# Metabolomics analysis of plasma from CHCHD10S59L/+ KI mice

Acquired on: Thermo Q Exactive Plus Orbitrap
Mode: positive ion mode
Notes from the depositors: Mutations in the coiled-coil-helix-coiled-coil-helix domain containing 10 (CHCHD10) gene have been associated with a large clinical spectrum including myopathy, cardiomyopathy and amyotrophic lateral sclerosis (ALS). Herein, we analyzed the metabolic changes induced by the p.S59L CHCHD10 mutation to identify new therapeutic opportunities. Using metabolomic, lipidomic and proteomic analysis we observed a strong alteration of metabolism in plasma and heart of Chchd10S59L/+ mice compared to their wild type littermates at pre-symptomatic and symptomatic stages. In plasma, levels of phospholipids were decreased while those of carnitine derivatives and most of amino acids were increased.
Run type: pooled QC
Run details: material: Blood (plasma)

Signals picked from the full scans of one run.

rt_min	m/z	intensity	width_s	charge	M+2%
14.04	70.066	5.8e5	5	-	-
14.04	331.055	2.7e6	10	-	-
14.04	101.047	6.1e5	6	-	-
14.05	88.040	2.6e6	2	-	-
14.05	102.053	7.6e5	6	-	-
14.05	146.045	1.3e6	2	-	-
14.06	342.016	1.2e6	7	-	-
14.06	161.058	5.7e5	5	-	-
14.06	293.495	9.3e5	1	-	-
14.07	821.873	7.8e5	4	-	-
14.07	292.963	3.5e6	5	-	-
14.07	161.067	4.9e5	2	-	-
14.08	821.373	1.8e6	2	-	-
14.08	292.702	7.0e5	2	-	-
14.09	293.235	9.3e5	4	-	-
14.09	372.073	5.7e5	3	-	-
14.09	318.130	2.0e6	3	-	-
14.09	83.061	1.6e6	17	-	-
14.09	820.871	1.5e6	3	-	-
14.09	337.172	2.6e6	4	-	-
14.09	676.049	1.1e6	6	1	-
14.09	708.040	9.0e5	2	-	-
14.09	414.153	5.0e5	3	-	-
14.10	691.014	1.7e6	3	-	-
14.10	300.025	1.0e6	4	-	-
14.10	349.057	7.1e5	3	-	-
14.10	345.023	6.7e5	15	-	-
14.10	303.024	1.1e6	6	-	-
14.10	317.208	7.2e5	14	-	-
14.10	111.056	5.7e5	9	-	-
14.10	204.124	5.7e5	3	-	-
14.11	443.988	6.3e5	3	-	-
14.11	168.077	5.9e5	7	-	-
14.12	349.019	2.7e6	9	-	-
14.12	162.113	1.3e6	2	-	-
14.12	104.108	1.1e6	2	-	-
14.12	692.019	8.4e5	5	-	-
14.12	132.077	6.9e5	4	-	-
14.12	305.135	6.6e5	4	-	-
14.12	147.077	4.9e5	2	-	-
14.12	88.040	2.5e6	20	-	-
14.12	217.082	7.4e5	15	-	-
14.12	309.130	5.9e5	19	-	-
14.13	189.135	2.1e6	5	1	-
14.13	276.156	1.5e6	7	-	-
14.13	130.050	1.1e6	15	-	-
14.13	144.982	1.1e6	22	-	-
14.13	159.077	5.8e5	12	-	-
14.13	149.101	6.8e5	34	-	-
14.13	370.164	1.6e6	4	1	-
14.15	112.979	1.1e6	3	-	-
14.15	170.118	8.5e5	7	-	-
14.15	145.097	1.8e6	16	1	-
14.15	102.055	7.3e5	2	-	-
14.16	72.045	4.9e5	36	-	-
14.17	157.061	5.7e5	24	-	-
14.18	132.066	1.5e6	2	-	-
14.18	523.856	1.3e6	7	-	-
14.18	482.829	1.2e6	4	1	21
14.18	139.988	7.4e5	3	-	-
14.19	184.986	8.9e5	3	-	-
14.19	102.055	5.9e5	3	-	-
14.19	128.951	5.0e5	4	-	-
14.20	154.991	5.3e5	4	-	-
14.21	159.970	1.4e6	2	-	-
14.21	500.840	1.3e6	5	1	-
14.21	113.964	1.3e6	4	-	-
14.21	541.867	7.1e5	4	1	14
14.21	524.857	6.8e5	5	1	-
14.22	132.066	1.4e6	5	-	-
14.22	88.076	1.3e6	16	-	-
14.22	282.280	5.8e5	5	-	-
14.25	274.140	2.2e6	5	1	-
14.28	572.811	6.8e5	7	1	-
14.28	332.146	2.3e6	8	1	3
14.28	112.979	9.9e5	11	-	-
14.29	342.132	5.8e5	6	1	-
14.30	316.224	4.8e5	5	-	-
14.33	83.061	9.1e5	1	1	-
14.33	102.055	5.7e5	2	-	-
14.36	83.061	1.2e6	2	-	-
14.36	161.129	7.8e5	26	-	-
14.36	500.840	1.2e6	5	-	-
14.36	523.856	1.1e6	5	-	-
14.36	128.951	6.4e5	3	-	-
14.36	139.988	6.3e5	5	-	-
14.36	541.867	4.8e5	5	1	-
14.37	130.050	7.4e5	2	-	-
14.37	102.055	6.4e5	3	-	-
14.38	74.097	6.6e5	47	-	-
14.38	134.101	4.8e5	7	-	-
14.39	189.135	1.2e6	6	1	-
14.39	141.959	2.3e6	5	-	-
14.40	83.061	8.6e5	1	1	-
14.40	159.969	8.0e5	3	-	-
14.43	88.076	1.3e6	7	-	-
14.44	88.040	1.4e6	7	-	-
14.45	112.979	9.3e5	26	-	-
14.45	130.050	6.8e5	6	-	-
14.45	102.055	6.8e5	4	-	-
14.46	293.150	5.3e5	3	-	-
14.47	132.066	1.6e6	7	-	-
14.47	215.176	6.1e5	5	1	-
14.48	102.055	8.2e5	2	-	-
14.49	132.066	1.6e6	2	-	-
14.50	102.055	8.4e5	3	-	-
14.51	496.341	6.6e5	2	1	-
14.52	205.155	1.2e6	7	-	-
14.52	119.082	6.3e5	7	-	-
14.53	184.986	6.0e5	2	-	-
14.54	182.986	3.6e6	2	-	-
14.54	141.959	1.9e6	2	-	-
14.54	117.074	1.2e6	6	1	-
14.54	113.964	8.9e5	2	-	-
14.54	139.988	6.5e5	2	-	-
14.54	159.969	6.5e5	2	-	-
14.55	478.101	7.2e5	6	-	-
14.55	496.341	7.1e5	2	-	-
14.55	296.259	6.7e5	2	-	-
14.56	331.055	1.8e6	12	1	-
14.56	426.154	1.5e6	4	1	-
14.56	132.066	1.5e6	3	-	-
14.57	130.050	8.1e5	5	-	-
14.58	132.077	2.9e6	2	1	-
14.58	88.076	1.2e6	13	-	-
14.58	171.077	7.2e5	36	-	-
14.58	147.077	6.0e5	3	-	-
14.58	88.040	1.4e6	2	-	-
14.59	558.796	1.1e6	6	1	-
14.60	500.840	1.9e6	1	1	15
14.60	523.856	1.9e6	1	-	-
14.60	159.970	1.6e6	1	-	-
14.60	113.964	1.6e6	1	-	-
14.60	204.124	1.4e6	2	1	-
14.60	482.829	1.2e6	1	1	-
14.60	114.067	8.7e5	3	-	-
14.60	184.986	8.7e5	1	-	-
14.60	541.867	8.1e5	1	1	-
14.60	139.988	6.6e5	1	-	-
14.60	61.041	6.1e5	19	-	-
14.60	172.957	5.6e5	1	-	-
14.60	130.967	5.4e5	1	-	-
14.60	559.297	6.4e5	6	-	-
14.61	88.040	1.4e6	14	-	-
14.61	102.055	6.5e5	2	-	-
14.61	282.280	2.1e6	1	1	-
14.61	296.259	7.9e5	1	1	-
14.61	280.265	5.2e5	1	-	-
14.62	203.140	2.5e6	7	-	-
14.62	350.157	1.1e6	5	-	-
14.63	500.840	1.3e6	1	1	-
14.63	523.856	1.3e6	1	1	23
14.63	482.830	9.4e5	1	1	17
14.63	154.991	8.6e5	1	-	-
14.63	144.982	7.8e5	19	-	-
14.63	130.967	7.1e5	1	-	-
14.63	72.938	5.7e5	2	-	-
14.63	180.990	5.2e5	2	-	-
14.64	159.970	1.9e6	2	-	-
14.64	224.012	5.0e5	1	-	-
14.64	316.224	6.3e5	5	1	-
14.65	471.220	6.5e5	13	-	-
14.66	129.103	1.8e6	2	-	-
14.67	221.150	9.6e5	5	-	-
14.67	170.118	1.9e6	3	-	-
14.67	303.884	6.7e5	2	-	-
14.67	160.133	5.0e5	3	-	-
14.68	492.116	2.1e6	15	1	-
14.68	129.103	2.4e6	5	1	-
14.68	231.066	1.7e6	8	-	-
14.68	477.152	9.5e5	8	-	-
14.69	116.972	5.3e5	2	-	-
14.69	169.978	6.7e5	4	-	-
14.69	101.108	5.7e5	6	-	-
14.69	141.984	5.2e5	3	-	-
14.69	113.964	2.0e6	4	-	-
14.69	247.038	8.0e5	4	-	-
14.69	143.959	5.3e5	8	-	-
14.72	456.201	2.7e6	6	1	-
14.73	132.066	1.0e6	3	-	-
14.73	112.076	8.6e5	20	-	-
14.73	346.235	6.9e5	5	-	-
14.73	139.988	1.6e6	2	-	-
14.73	128.951	9.4e5	3	-	-
14.74	104.108	1.0e6	4	-	-
14.74	132.102	1.0e6	13	-	-
14.75	184.986	1.3e6	8	-	-
14.75	186.981	5.1e5	7	-	-
14.75	102.055	5.3e5	2	-	-
14.76	132.066	1.2e6	2	1	-
14.76	316.729	8.8e5	4	-	-
14.76	291.131	5.4e5	5	-	-
14.78	132.066	1.3e6	4	-	-
14.79	439.205	5.7e5	7	-	-
14.79	175.144	1.1e6	5	1	-
14.80	139.988	1.2e6	1	-	-
14.80	303.884	1.0e6	3	-	-
14.81	113.964	2.1e6	3	-	-
14.81	159.969	1.9e6	3	-	-
14.81	247.038	9.2e5	3	-	-
